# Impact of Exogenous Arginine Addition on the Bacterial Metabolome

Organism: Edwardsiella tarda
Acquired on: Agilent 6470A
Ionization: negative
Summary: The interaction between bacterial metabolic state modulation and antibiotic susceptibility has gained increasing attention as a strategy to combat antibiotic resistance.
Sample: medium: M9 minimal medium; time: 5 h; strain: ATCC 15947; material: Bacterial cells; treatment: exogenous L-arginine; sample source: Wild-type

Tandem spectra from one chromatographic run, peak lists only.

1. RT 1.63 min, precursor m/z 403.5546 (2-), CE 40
+++ >33%: 78.958 134.046 267.232
++ 8-33%: 60.085 72.914 83.975 99.924 131.151 140.158 145.353 152.995 174.610 218.972 224.804 224.826 224.866 267.202 285.097 410.957

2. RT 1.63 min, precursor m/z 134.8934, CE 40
+++ >33%: 134.893
+ <8%: 99.925

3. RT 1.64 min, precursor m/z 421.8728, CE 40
+++ >33%: 221.117 307.857
++ 8-33%: 52.984 103.919 177.816 182.897 253.216 300.312 306.350 373.175

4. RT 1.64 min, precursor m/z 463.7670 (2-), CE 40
+++ >33%: 221.523 267.232 283.802 369.800
++ 8-33%: 82.159 90.487 111.710 190.215 322.498 351.789

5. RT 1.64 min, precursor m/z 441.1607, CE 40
+++ >33%: 219.168
++ 8-33%: 125.012 196.094 216.874

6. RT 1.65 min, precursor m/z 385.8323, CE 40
+++ >33%: 219.277
++ 8-33%: 73.876 99.925 261.811 376.047

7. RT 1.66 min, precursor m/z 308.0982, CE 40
+++ >33%: 87.924 103.919 193.860 261.890
++ 8-33%: 87.008 161.870 173.870 175.849 177.865 181.896 183.913 189.865 195.876 217.860 223.871 243.879 249.810 263.866
+ <8%: 99.924 102.947 104.927 105.935 118.943 123.945 146.938 160.861 178.874 194.862 220.134 224.814 224.835 229.821 251.826 251.865 262.856 289.886

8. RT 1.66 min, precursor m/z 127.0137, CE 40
+++ >33%: 127.013
++ 8-33%: 86.024
+ <8%: 99.007 100.039 110.958 112.015 115.001

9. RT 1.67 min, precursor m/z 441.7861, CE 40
+++ >33%: 54.565 170.801 218.612 218.648 224.817 253.818

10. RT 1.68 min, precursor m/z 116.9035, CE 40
+++ >33%: 99.925
++ 8-33%: 100.925
+ <8%: 116.901

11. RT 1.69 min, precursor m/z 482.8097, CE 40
+++ >33%: 219.666
++ 8-33%: 83.851 96.164 178.209 195.395 219.640

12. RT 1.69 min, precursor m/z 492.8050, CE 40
+++ >33%: 219.000
++ 8-33%: 153.153 218.974 224.030 312.841 335.322 444.169

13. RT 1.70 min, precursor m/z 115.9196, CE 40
+++ >33%: 99.925 115.920

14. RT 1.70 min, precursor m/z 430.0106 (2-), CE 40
+++ >33%: 78.958
++ 8-33%: 196.822 220.937 781.072
+ <8%: 61.074 71.631 78.914 111.169 118.951 133.766 256.433 334.679

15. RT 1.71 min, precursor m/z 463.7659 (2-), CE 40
+++ >33%: 219.505 219.531 267.233 283.801
++ 8-33%: 78.958 220.629 368.003 369.807

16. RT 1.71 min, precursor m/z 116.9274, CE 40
+++ >33%: 116.928
++ 8-33%: 99.925
+ <8%: 100.925

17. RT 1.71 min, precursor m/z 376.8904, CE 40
+++ >33%: 99.925 219.132 219.159
++ 8-33%: 103.919 115.920 124.035 149.180 158.039 213.245 271.768

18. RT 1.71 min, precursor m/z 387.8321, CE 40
+++ >33%: 99.925 221.229
++ 8-33%: 83.875 198.099 218.912 275.159 275.857 322.323

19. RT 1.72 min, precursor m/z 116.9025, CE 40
+++ >33%: 99.925
+ <8%: 100.925 116.900

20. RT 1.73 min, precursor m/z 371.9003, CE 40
+++ >33%: 103.919 221.184 235.926
++ 8-33%: 99.925 159.988 160.004

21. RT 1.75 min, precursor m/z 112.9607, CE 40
+++ >33%: 68.995

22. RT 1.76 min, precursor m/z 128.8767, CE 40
+++ >33%: 61.987 67.940 68.997 71.013 84.984 85.029 99.925 113.995 122.908 128.878

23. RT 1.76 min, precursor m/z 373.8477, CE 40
+++ >33%: 220.136
++ 8-33%: 68.994 99.924 132.838 137.071 161.970 270.334

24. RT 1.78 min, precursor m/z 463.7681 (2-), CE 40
+++ >33%: 220.642 267.232 283.801
++ 8-33%: 71.922 75.881 120.591 130.999 160.230 175.087 182.520 193.762 316.419

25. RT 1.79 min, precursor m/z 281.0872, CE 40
+++ >33%: 103.919 112.985 115.919 130.888 144.923 164.930 174.878 220.749
++ 8-33%: 68.995 71.013 99.925 100.933 116.928 123.876 134.894 155.867 218.867 223.848 253.955

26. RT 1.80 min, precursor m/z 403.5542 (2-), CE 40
+++ >33%: 78.958 223.036 267.233
++ 8-33%: 58.031 77.462 93.480 93.607 110.070 134.046 161.042 218.524 223.059 289.884

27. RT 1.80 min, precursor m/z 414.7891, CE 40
+++ >33%: 220.061
++ 8-33%: 141.993 242.861 258.822 271.213 302.811

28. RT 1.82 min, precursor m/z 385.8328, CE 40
+++ >33%: 221.079
++ 8-33%: 114.884 164.849 243.882

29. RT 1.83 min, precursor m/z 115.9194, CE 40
+++ >33%: 99.925 115.920

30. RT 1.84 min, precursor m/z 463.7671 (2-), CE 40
+++ >33%: 220.187 220.213 267.232 283.801
++ 8-33%: 64.428 66.302 68.720 69.257 89.427 90.234 165.164 334.245 394.740 403.992 427.919 852.614 862.176
